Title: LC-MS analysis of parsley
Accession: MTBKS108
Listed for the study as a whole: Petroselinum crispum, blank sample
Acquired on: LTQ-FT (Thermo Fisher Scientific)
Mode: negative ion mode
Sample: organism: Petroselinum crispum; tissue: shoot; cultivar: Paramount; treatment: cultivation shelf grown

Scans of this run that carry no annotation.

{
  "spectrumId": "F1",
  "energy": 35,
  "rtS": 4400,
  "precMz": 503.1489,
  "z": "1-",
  "mz_array": [251.1333],
  "intensity_array": [100]
}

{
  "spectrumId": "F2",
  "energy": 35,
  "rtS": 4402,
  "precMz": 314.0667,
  "mz_array": [297.2961, 296.3209, 295.2296, 277.1044, 271.1113, 268.1139, 267.2340, 251.3105, 249.1620, 233.2530, 199.1810, 198.2356, 185.1892, 183.9144, 182.1065, 181.1082, 157.1491, 155.1793, 113.0682],
  "intensity_array": [4, 14, 100, 13, 6, 9, 19, 9, 8, 11, 6, 5, 5, 8, 11, 21, 7, 5, 9]
}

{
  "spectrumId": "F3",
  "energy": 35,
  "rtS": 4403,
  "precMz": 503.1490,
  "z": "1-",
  "mz_array": [486.4362, 485.5227, 476.2139, 472.1341, 468.4625, 461.1697, 460.0110, 458.2015, 457.0494, 441.3660, 430.1221, 415.2717, 403.4481, 390.4027, 371.3387, 325.1359, 252.1470, 251.1585],
  "intensity_array": [12, 15, 6, 32, 5, 4, 13, 18, 22, 10, 8, 9, 5, 5, 9, 14, 100, 73]
}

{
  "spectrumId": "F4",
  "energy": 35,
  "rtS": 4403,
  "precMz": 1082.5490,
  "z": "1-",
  "mz_array": [1064.4395, 1051.8831, 1023.4607, 845.7670, 830.3533, 749.9092, 733.4821, 662.6393, 532.1267, 306.2306],
  "intensity_array": [25, 12, 46, 28, 64, 14, 84, 32, 23, 100]
}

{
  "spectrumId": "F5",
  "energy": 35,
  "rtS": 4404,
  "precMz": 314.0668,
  "mz_array": [297.2688, 296.3007, 295.3494, 293.3338, 287.0881, 270.2172, 269.1662, 268.0252, 267.2038, 253.1901, 251.1409, 199.8947, 185.0066, 184.2064, 182.0857, 180.9242, 155.0812, 136.1800, 96.9852],
  "intensity_array": [4, 11, 100, 34, 5, 27, 51, 7, 4, 10, 11, 5, 5, 10, 10, 7, 9, 4, 4]
}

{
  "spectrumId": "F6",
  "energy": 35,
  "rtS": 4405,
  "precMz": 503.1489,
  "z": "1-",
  "mz_array": [486.3465, 485.3355, 476.9643, 472.1974, 468.0970, 460.4121, 458.2033, 456.7855, 430.4197, 329.9923, 283.0832, 252.1967, 251.0082],
  "intensity_array": [10, 11, 9, 23, 17, 14, 8, 14, 5, 5, 5, 100, 69]
}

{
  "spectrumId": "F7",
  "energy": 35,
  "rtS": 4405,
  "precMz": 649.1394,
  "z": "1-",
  "mz_array": [630.2531, 605.3235, 603.6572, 412.1982, 404.4736],
  "intensity_array": [7, 100, 7, 8, 4]
}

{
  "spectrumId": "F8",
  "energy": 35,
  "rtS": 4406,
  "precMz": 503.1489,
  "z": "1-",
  "mz_array": [487.2728, 473.2883, 472.1495, 470.4370, 461.9378, 460.9608, 459.0835, 451.9132, 441.1112, 431.0081, 428.6757, 399.3154, 385.2695, 381.2004, 321.2138, 319.1663, 266.2260, 258.2558, 253.0111, 251.2350, 232.2105, 192.9964],
  "intensity_array": [23, 40, 13, 14, 19, 40, 100, 10, 21, 24, 19, 9, 6, 9, 23, 13, 8, 6, 39, 14, 7, 15]
}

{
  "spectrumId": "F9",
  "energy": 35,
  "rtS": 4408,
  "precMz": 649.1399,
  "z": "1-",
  "mz_array": [631.2167, 605.2402, 413.2942, 403.3485, 279.1432, 277.1591],
  "intensity_array": [12, 100, 6, 5, 4, 6]
}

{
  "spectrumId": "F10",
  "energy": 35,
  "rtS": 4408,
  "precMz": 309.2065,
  "mz_array": [291.3311, 273.1724, 251.2079, 239.2293, 209.1451, 201.1349, 195.2161, 185.0957, 171.1411],
  "intensity_array": [100, 15, 5, 17, 18, 16, 11, 9, 28]
}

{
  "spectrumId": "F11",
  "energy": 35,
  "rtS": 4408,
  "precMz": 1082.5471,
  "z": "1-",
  "mz_array": [1052.3286, 1020.7296, 992.3071, 983.2153, 813.7124, 427.3568, 305.9920],
  "intensity_array": [41, 74, 80, 100, 30, 26, 25]
}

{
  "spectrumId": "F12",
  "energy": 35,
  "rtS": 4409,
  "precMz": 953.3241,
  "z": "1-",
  "mz_array": [935.0891, 930.6110, 909.4711, 905.4302, 834.8972, 829.2479, 811.3704, 777.3826, 771.4492, 757.2592, 755.8914, 741.6016, 597.2936, 581.3600, 531.3804, 530.7798, 449.1676, 395.2531, 385.4199, 357.0848],
  "intensity_array": [25, 9, 4, 13, 5, 4, 8, 45, 4, 100, 12, 5, 31, 11, 5, 5, 7, 8, 5, 4]
}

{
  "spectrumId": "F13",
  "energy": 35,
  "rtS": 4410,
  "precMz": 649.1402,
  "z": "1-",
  "mz_array": [631.0432, 605.2905, 492.0187, 413.3290, 218.0998],
  "intensity_array": [7, 100, 4, 10, 4]
}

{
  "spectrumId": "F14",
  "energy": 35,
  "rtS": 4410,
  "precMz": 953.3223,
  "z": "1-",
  "mz_array": [935.0146, 905.4592, 873.9804, 854.2446, 829.3430, 819.1263, 811.3142, 777.3999, 759.3514, 757.4005, 756.5629, 755.2054, 750.8333, 597.2624, 581.1890, 543.1091, 401.3101, 387.4022, 371.1420, 353.1458, 339.0823, 324.2798],
  "intensity_array": [28, 18, 5, 5, 9, 5, 14, 43, 7, 100, 45, 14, 5, 21, 33, 7, 21, 8, 5, 11, 11, 5]
}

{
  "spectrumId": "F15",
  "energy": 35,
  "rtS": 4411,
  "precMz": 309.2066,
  "mz_array": [291.2302, 273.1710, 247.2342, 239.2635, 221.1639, 209.2059, 201.1309, 195.1165, 185.0318, 170.9958],
  "intensity_array": [100, 9, 4, 20, 7, 18, 12, 7, 10, 22]
}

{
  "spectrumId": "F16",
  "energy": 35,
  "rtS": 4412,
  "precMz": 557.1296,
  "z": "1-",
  "mz_array": [513.2045, 473.3296, 471.0975, 417.4130, 349.0193, 292.9406],
  "intensity_array": [100, 5, 9, 5, 8, 7]
}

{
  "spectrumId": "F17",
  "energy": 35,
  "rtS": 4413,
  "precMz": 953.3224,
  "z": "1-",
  "mz_array": [935.3548, 909.0386, 906.5628, 905.4086, 829.5745, 811.0577, 777.3846, 759.3635, 757.4048, 756.4742, 755.0910, 741.3223, 597.2968, 581.5546, 563.4019, 549.2011, 531.1685, 401.4827, 400.8655, 353.8046, 352.0807, 339.2850],
  "intensity_array": [24, 9, 5, 19, 5, 9, 44, 19, 100, 12, 4, 5, 33, 5, 6, 10, 13, 8, 4, 4, 8, 6]
}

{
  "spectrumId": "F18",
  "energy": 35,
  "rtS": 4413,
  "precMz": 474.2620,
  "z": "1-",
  "mz_array": [277.2433],
  "intensity_array": [100]
}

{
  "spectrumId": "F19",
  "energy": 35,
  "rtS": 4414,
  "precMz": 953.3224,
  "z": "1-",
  "mz_array": [936.4593, 935.4537, 906.4367, 889.8294, 846.2411, 778.2921, 777.5598, 760.3514, 759.5475, 758.3253, 757.1134, 746.2160, 713.5056, 627.3529, 598.2621, 597.3085, 583.6422, 582.5957, 580.7987, 532.4877, 531.2122, 310.9323],
  "intensity_array": [17, 25, 16, 7, 8, 21, 37, 10, 11, 100, 58, 8, 9, 6, 11, 19, 9, 8, 11, 6, 9, 7]
}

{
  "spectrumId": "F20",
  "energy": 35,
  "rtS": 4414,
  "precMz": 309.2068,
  "mz_array": [291.3160, 273.2969, 239.2615, 209.2045, 201.2158, 195.2068, 185.1738, 171.1519],
  "intensity_array": [100, 8, 19, 26, 10, 5, 13, 11]
}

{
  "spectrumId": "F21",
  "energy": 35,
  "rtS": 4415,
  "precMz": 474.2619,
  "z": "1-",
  "mz_array": [277.2888],
  "intensity_array": [100]
}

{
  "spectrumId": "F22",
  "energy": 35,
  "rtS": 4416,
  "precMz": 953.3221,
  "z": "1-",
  "mz_array": [936.2474, 931.8178, 906.5540, 905.3936, 830.7881, 812.2181, 778.3583, 759.4601, 758.3783, 757.3793, 756.5967, 714.2272, 598.2213, 597.4160, 584.2817, 582.3670, 581.3577, 527.2425, 471.6729, 401.3495, 356.1044, 312.3193],
  "intensity_array": [29, 24, 18, 8, 5, 8, 54, 19, 100, 27, 8, 7, 27, 28, 5, 23, 12, 12, 6, 6, 6, 7]
}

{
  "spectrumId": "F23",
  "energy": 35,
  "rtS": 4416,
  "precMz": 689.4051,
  "mz_array": [671.2466, 667.3198, 659.4948, 645.1657, 643.0355, 605.0190, 597.1418, 594.5891, 589.5036, 587.3313, 581.2176, 500.9357, 473.4418, 450.2341, 447.1959, 437.4167, 408.9333, 381.2292, 363.3987, 356.0686, 309.1013, 269.1849],
  "intensity_array": [70, 17, 12, 100, 88, 10, 22, 10, 8, 11, 33, 11, 11, 10, 16, 10, 18, 43, 9, 9, 14, 28]
}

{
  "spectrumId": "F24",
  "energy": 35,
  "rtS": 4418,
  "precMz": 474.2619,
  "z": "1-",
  "mz_array": [277.2553],
  "intensity_array": [100]
}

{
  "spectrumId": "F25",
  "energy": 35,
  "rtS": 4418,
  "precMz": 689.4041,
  "mz_array": [671.4050, 666.8894, 657.2648, 644.9748, 643.7411, 642.9882, 633.3618, 631.3491, 625.8096, 617.1953, 613.1017, 605.1974, 587.3747, 579.2061, 569.4835, 551.7288, 510.3592, 501.1494, 463.4470, 459.1225, 375.2520, 279.0575],
  "intensity_array": [100, 11, 29, 19, 35, 38, 20, 12, 5, 8, 22, 14, 7, 12, 9, 6, 24, 6, 6, 14, 12, 5]
}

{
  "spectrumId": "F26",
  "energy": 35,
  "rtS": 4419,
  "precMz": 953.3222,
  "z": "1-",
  "mz_array": [939.0043, 936.0303, 917.8712, 910.1038, 906.2499, 830.3907, 811.3204, 806.2944, 778.2032, 777.1479, 758.3586, 757.2922, 756.5251, 686.6813, 598.1725, 597.0627, 580.2344, 565.3580, 547.8929, 532.4420, 401.0762, 385.2114],
  "intensity_array": [13, 21, 9, 10, 27, 20, 11, 16, 100, 21, 70, 38, 23, 19, 27, 28, 12, 11, 15, 26, 26, 11]
}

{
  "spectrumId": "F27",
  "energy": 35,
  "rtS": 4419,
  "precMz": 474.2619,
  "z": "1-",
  "mz_array": [278.2829, 277.2704],
  "intensity_array": [23, 100]
}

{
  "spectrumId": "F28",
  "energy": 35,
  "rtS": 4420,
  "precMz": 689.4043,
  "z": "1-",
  "mz_array": [671.5395, 657.1056, 655.1581, 653.6273, 647.3839, 645.3768, 643.2406, 625.6514, 603.2404, 598.5466, 594.3749, 588.0978, 583.3036, 581.3075, 579.2795, 556.8254, 547.2431, 473.2997, 435.1950, 427.5079, 425.9790, 360.3306],
  "intensity_array": [40, 91, 20, 19, 66, 94, 100, 14, 56, 30, 38, 21, 47, 47, 27, 16, 17, 38, 32, 37, 15, 53]
}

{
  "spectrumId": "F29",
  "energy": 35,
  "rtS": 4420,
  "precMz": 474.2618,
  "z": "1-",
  "mz_array": [278.2672, 277.2815],
  "intensity_array": [26, 100]
}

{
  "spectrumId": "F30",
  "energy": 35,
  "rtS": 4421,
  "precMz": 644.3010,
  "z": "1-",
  "mz_array": [627.7667, 626.6751, 612.4838, 371.2789, 306.0374, 304.1846, 272.1610, 254.0714, 210.1775],
  "intensity_array": [5, 5, 6, 23, 12, 8, 100, 13, 6]
}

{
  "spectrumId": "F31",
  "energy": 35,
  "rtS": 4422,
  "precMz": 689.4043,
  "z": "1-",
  "mz_array": [672.4300, 668.8897, 667.9736, 658.3903, 646.3469, 645.6674, 644.0542, 609.3513, 598.3865, 594.3582, 590.3231, 586.2809, 565.1188, 532.4131, 488.3589, 460.4652, 412.7225, 398.3873, 386.3250, 373.3501, 352.9458, 268.9533],
  "intensity_array": [28, 24, 14, 17, 54, 40, 44, 100, 14, 15, 8, 21, 12, 14, 7, 29, 20, 14, 19, 11, 32, 20]
}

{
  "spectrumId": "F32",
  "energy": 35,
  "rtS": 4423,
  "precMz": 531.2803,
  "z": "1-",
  "mz_array": [497.2890, 496.3806, 486.0912, 474.3261, 469.7219, 315.2379, 254.2271, 253.1205, 250.3139, 249.2360],
  "intensity_array": [5, 23, 100, 6, 4, 4, 6, 5, 37, 40]
}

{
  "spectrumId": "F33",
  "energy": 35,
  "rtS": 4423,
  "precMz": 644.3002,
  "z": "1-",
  "mz_array": [626.2980, 597.9821, 582.5248, 371.3146, 306.1251, 272.1956, 254.1693, 210.1397, 192.1550],
  "intensity_array": [10, 6, 5, 31, 19, 100, 34, 5, 4]
}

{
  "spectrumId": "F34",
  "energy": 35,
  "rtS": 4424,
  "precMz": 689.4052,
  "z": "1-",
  "mz_array": [674.6300, 672.0585, 658.1946, 648.4771, 647.1369, 646.0449, 644.2553, 610.6009, 606.1063, 602.2619, 598.3779, 588.2247, 571.2659, 537.9752, 505.4656, 451.4941, 410.7038, 361.1971, 303.1619, 284.3086, 262.2270, 209.1276],
  "intensity_array": [18, 58, 18, 50, 50, 100, 15, 19, 19, 39, 48, 99, 24, 64, 72, 19, 29, 20, 41, 16, 33, 19]
}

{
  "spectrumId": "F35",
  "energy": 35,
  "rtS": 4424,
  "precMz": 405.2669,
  "mz_array": [387.3085, 359.3098, 341.3198],
  "intensity_array": [16, 100, 25]
}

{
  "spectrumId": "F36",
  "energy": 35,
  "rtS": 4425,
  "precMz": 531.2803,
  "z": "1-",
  "mz_array": [485.0939, 253.1380, 249.2167],
  "intensity_array": [100, 11, 57]
}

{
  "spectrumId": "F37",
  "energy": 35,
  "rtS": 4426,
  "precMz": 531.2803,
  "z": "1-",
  "mz_array": [514.6865, 496.2787, 486.1892, 485.5168, 254.1553, 253.1583, 250.2497, 249.2476],
  "intensity_array": [5, 6, 100, 23, 8, 8, 41, 36]
}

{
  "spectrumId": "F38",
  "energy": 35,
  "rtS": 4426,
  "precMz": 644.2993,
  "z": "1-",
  "mz_array": [612.3290, 598.1705, 581.0546, 502.0450, 371.3331, 306.1823, 272.1416, 254.1268, 210.0604],
  "intensity_array": [4, 7, 4, 7, 9, 28, 100, 25, 5]
}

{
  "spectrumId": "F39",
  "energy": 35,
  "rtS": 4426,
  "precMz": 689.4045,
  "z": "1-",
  "mz_array": [672.1924, 658.4290, 645.6993, 644.0112, 627.5448, 626.6436, 606.6923, 606.0253, 595.3977, 589.1705, 587.5391, 574.5695, 534.2225, 506.8668, 505.3298, 481.4647, 453.3088, 406.4713, 405.3816, 375.1077, 373.2117, 220.0892],
  "intensity_array": [23, 33, 25, 100, 40, 10, 27, 37, 50, 52, 51, 12, 62, 12, 52, 24, 30, 23, 10, 10, 15, 23]
}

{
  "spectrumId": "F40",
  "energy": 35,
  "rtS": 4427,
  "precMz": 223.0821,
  "mz_array": [163.0007],
  "intensity_array": [100]
}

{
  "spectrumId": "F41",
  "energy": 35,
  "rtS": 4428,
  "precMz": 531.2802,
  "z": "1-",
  "mz_array": [485.0538, 253.2349, 249.2193],
  "intensity_array": [100, 13, 73]
}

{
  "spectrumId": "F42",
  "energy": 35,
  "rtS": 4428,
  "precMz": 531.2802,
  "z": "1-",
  "mz_array": [501.2330, 498.3917, 487.1084, 485.9516, 485.1505, 415.9589, 253.1360, 251.2158, 249.2871],
  "intensity_array": [11, 6, 100, 5, 6, 8, 9, 22, 35]
}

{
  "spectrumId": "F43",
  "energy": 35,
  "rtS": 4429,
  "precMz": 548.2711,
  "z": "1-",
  "mz_array": [542.3502, 520.3812, 519.7248, 504.7511, 503.5129, 502.2586, 488.2851, 485.3870, 479.8182, 474.4033, 466.8491, 463.3895, 461.4999, 443.3867, 401.9736, 366.9576, 353.0974, 309.9887, 263.1415, 262.0406, 217.9861, 201.9442],
  "intensity_array": [41, 27, 9, 30, 25, 13, 100, 24, 12, 86, 12, 16, 16, 7, 8, 5, 12, 33, 9, 12, 9, 8]
}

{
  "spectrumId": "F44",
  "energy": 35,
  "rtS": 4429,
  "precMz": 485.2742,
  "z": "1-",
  "mz_array": [470.3175, 449.4270, 253.1246, 249.2110],
  "intensity_array": [5, 4, 16, 100]
}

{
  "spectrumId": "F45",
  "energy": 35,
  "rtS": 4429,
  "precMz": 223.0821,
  "mz_array": [163.0088],
  "intensity_array": [100]
}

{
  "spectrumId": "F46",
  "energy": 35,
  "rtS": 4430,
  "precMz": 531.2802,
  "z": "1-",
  "mz_array": [485.0801, 253.0912, 249.1607],
  "intensity_array": [100, 9, 65]
}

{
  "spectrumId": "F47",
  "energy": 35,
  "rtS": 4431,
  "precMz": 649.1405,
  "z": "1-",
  "mz_array": [630.2388, 605.2361, 550.1292],
  "intensity_array": [5, 100, 5]
}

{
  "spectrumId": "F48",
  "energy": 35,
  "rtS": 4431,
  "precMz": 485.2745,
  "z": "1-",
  "mz_array": [439.0760, 253.1991, 249.2400],
  "intensity_array": [4, 14, 100]
}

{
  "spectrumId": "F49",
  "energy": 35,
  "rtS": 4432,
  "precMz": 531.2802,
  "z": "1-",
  "mz_array": [515.4005, 510.9213, 501.3260, 497.3268, 487.2496, 486.4506, 485.2492, 453.3996, 416.1707, 399.3516, 255.1368, 253.2050, 251.2959, 250.1669, 249.2621],
  "intensity_array": [6, 4, 21, 8, 100, 18, 11, 5, 14, 4, 6, 13, 18, 26, 44]
}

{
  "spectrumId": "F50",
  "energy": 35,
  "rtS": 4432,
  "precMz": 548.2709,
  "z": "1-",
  "mz_array": [529.3297, 516.3166, 512.7337, 512.0879, 504.4819, 502.0009, 494.6562, 488.1584, 474.2885, 473.3832, 467.3751, 463.3279, 462.4090, 461.1713, 449.4570, 441.7270, 393.1235, 267.0795, 206.9833, 178.9852],
  "intensity_array": [24, 79, 23, 46, 100, 28, 22, 99, 81, 41, 88, 52, 10, 10, 19, 22, 38, 17, 8, 37]
}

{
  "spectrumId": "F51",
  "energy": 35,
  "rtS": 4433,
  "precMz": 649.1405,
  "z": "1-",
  "mz_array": [612.9395, 605.3699, 602.8162, 559.6396],
  "intensity_array": [9, 100, 5, 4]
}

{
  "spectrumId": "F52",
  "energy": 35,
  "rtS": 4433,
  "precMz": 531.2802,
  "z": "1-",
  "mz_array": [515.1577, 501.1714, 497.4982, 489.1730, 487.2446, 486.3214, 485.1364, 469.3283, 416.3167, 319.3782, 312.9524, 254.0849, 253.1512, 251.1182, 250.2865],
  "intensity_array": [13, 18, 12, 5, 100, 12, 10, 6, 14, 6, 4, 4, 4, 25, 11]
}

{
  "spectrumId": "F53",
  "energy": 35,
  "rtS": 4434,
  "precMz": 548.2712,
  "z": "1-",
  "mz_array": [530.4605, 529.5421, 520.4758, 512.1879, 504.9783, 488.3506, 485.3088, 470.1455, 468.5290, 464.0763, 433.7063, 369.1251, 359.2911, 346.1393, 303.9865, 273.0903, 270.2638, 217.7827, 212.8595, 208.0046, 205.1445, 199.8773],
  "intensity_array": [40, 52, 97, 24, 100, 94, 32, 13, 40, 14, 34, 66, 31, 12, 39, 11, 36, 14, 14, 15, 19, 14]
}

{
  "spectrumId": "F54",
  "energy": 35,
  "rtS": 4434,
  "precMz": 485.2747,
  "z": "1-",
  "mz_array": [253.1278, 249.2670],
  "intensity_array": [17, 100]
}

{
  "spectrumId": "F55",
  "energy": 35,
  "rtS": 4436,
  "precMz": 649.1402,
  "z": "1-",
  "mz_array": [605.3849, 604.7259, 603.0472, 584.7245, 570.3378],
  "intensity_array": [100, 6, 6, 4, 7]
}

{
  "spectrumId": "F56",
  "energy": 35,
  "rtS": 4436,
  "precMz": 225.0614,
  "mz_array": [207.0887, 181.0805, 179.0333, 165.1295],
  "intensity_array": [100, 8, 48, 5]
}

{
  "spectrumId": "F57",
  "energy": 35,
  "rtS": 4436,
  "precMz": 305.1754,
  "mz_array": [287.3487, 286.7081, 269.2398, 263.2629, 261.2154, 249.1735, 243.1895, 233.2014, 221.1980, 209.1454, 207.0124, 135.0880, 124.9817],
  "intensity_array": [97, 31, 18, 12, 4, 100, 11, 5, 6, 8, 6, 23, 15]
}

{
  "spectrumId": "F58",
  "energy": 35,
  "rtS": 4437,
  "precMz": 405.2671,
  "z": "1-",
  "mz_array": [387.3751, 359.2296, 341.2688],
  "intensity_array": [18, 100, 31]
}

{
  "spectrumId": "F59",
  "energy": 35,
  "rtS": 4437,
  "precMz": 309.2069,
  "mz_array": [291.3134, 273.2108, 239.2849, 221.2329, 209.1675, 195.1394, 183.1423],
  "intensity_array": [100, 6, 10, 12, 6, 4, 8]
}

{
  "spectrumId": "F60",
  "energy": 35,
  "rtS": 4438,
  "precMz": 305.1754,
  "mz_array": [287.2769, 286.2714, 269.2961, 263.1909, 249.1715, 243.2995, 209.0809, 207.1565, 135.0491, 125.0779],
  "intensity_array": [100, 8, 16, 9, 98, 5, 6, 4, 17, 16]
}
